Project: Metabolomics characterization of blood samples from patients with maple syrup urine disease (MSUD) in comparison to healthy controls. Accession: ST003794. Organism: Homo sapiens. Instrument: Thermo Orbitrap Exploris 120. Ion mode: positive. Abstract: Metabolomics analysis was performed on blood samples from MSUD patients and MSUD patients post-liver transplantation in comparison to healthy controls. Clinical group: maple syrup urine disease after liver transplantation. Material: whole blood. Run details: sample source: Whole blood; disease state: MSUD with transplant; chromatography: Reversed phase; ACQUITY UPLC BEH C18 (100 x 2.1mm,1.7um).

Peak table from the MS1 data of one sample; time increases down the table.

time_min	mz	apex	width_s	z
1.04	245.0591	1.5e5	4	-
1.04	361.2222	1.4e5	16	-
1.05	298.5700	1.2e6	4	2
1.05	920.2364	6.1e5	3	-
1.05	333.5390	4.9e5	5	-
1.05	639.6152	4.8e5	4	1
1.05	632.1329	4.6e5	5	-
1.05	121.0650	3.8e5	62	-
1.05	335.5428	2.9e5	4	-
1.05	187.6236	2.7e5	2	-
1.05	334.5441	2.5e5	2	-
1.05	303.0313	2.4e5	1	-
1.05	381.0897	2.2e5	4	-
1.05	584.3070	2.2e5	6	-
1.05	100.0330	1.7e5	1	-
1.05	319.5638	1.4e5	2	-
1.05	177.0329	1.3e5	1	-
1.05	508.0032	1.3e5	9	-
1.05	331.0538	1.4e6	20	-
1.05	311.5436	7.0e5	3	-
1.05	318.0676	5.3e5	7	2
1.05	308.0692	4.3e5	2	-
1.05	879.1193	3.4e5	6	-
1.05	920.7366	3.3e5	3	-
1.05	538.1276	3.2e5	5	-
1.05	73.2748	1.5e5	4	-
1.06	919.2359	8.6e5	2	2
1.06	269.5672	6.0e5	4	-
1.06	307.5686	5.9e5	3	-
1.06	177.1023	5.7e5	3	-
1.06	466.5187	4.4e5	7	2
1.06	355.0740	3.9e5	4	-
1.06	323.0799	3.6e5	3	-
1.06	651.1058	3.3e5	5	-
1.06	667.0783	2.5e5	4	1
1.06	68.3510	2.2e5	4	-
1.06	177.0870	2.2e5	4	-
1.06	306.0760	2.0e5	5	-
1.06	153.2908	2.0e5	4	-
1.06	159.1128	1.9e5	3	-
1.06	77.0207	1.8e5	2	-
1.06	264.1448	1.8e5	3	-
1.06	148.0474	1.7e5	4	-
1.06	195.9934	1.3e5	12	-
1.06	76.7712	1.6e6	5	-
1.06	275.5673	1.2e6	3	-
1.06	205.1183	1.0e6	3	-
1.06	68.2407	6.9e5	3	-
1.06	309.0785	6.0e5	6	2
1.06	249.0540	5.2e5	3	-
1.06	76.8963	4.2e5	4	-
1.06	632.6343	3.2e5	4	2
1.06	440.0629	3.2e5	4	-
1.06	640.1171	3.2e5	3	2
1.06	501.9799	2.8e5	5	-
1.06	298.0780	2.8e5	4	-
1.06	143.9968	2.7e5	39	-
1.06	171.1492	2.6e5	19	-
1.06	492.9742	1.9e5	6	-
1.06	316.0774	1.6e5	17	-
1.07	319.0623	5.0e5	6	-
1.07	339.0561	4.9e5	5	-
1.07	635.1421	4.8e5	6	-
1.07	84.0439	4.4e5	4	-
1.07	201.0329	3.8e5	4	-
1.07	76.7704	3.2e5	5	-
1.07	327.0544	2.6e5	5	-
1.07	309.5849	2.5e5	5	-
1.07	670.0786	2.1e5	2	-
1.07	177.0330	1.7e5	2	-
1.07	921.2363	1.4e5	3	-
1.07	409.0845	1.3e5	3	-
1.07	179.0488	1.3e5	5	-
1.07	256.2635	1.2e5	7	-
1.07	320.0913	1.4e6	3	1
1.07	587.0372	6.6e5	6	1
1.07	112.0181	2.3e5	1	-
1.07	503.1512	2.2e5	3	-
1.07	170.0965	2.2e5	3	-
1.07	304.0665	1.9e5	2	-
1.07	77.0207	1.8e5	1	-
1.07	235.0209	1.3e5	4	-
1.07	479.5844	1.2e6	7	2
1.07	334.0430	8.3e5	6	-
1.07	336.0405	5.3e5	4	-
1.07	617.1612	3.2e5	3	-
1.07	352.0808	3.2e5	6	-
1.07	276.0689	2.7e5	4	-
1.07	711.1272	2.5e5	8	-
1.07	958.1621	2.5e5	5	1
1.07	332.0426	2.4e5	3	-
1.07	167.0128	1.5e5	15	-
1.07	772.5937	1.2e5	3	-
1.08	151.0353	2.6e5	19	-
1.08	182.0758	2.4e5	3	-
1.08	666.0711	2.2e5	5	-
1.08	477.8323	1.8e5	8	-
1.08	71.0291	1.7e5	4	-
1.08	83.5359	1.5e5	8	-
1.08	235.9325	1.5e5	6	-
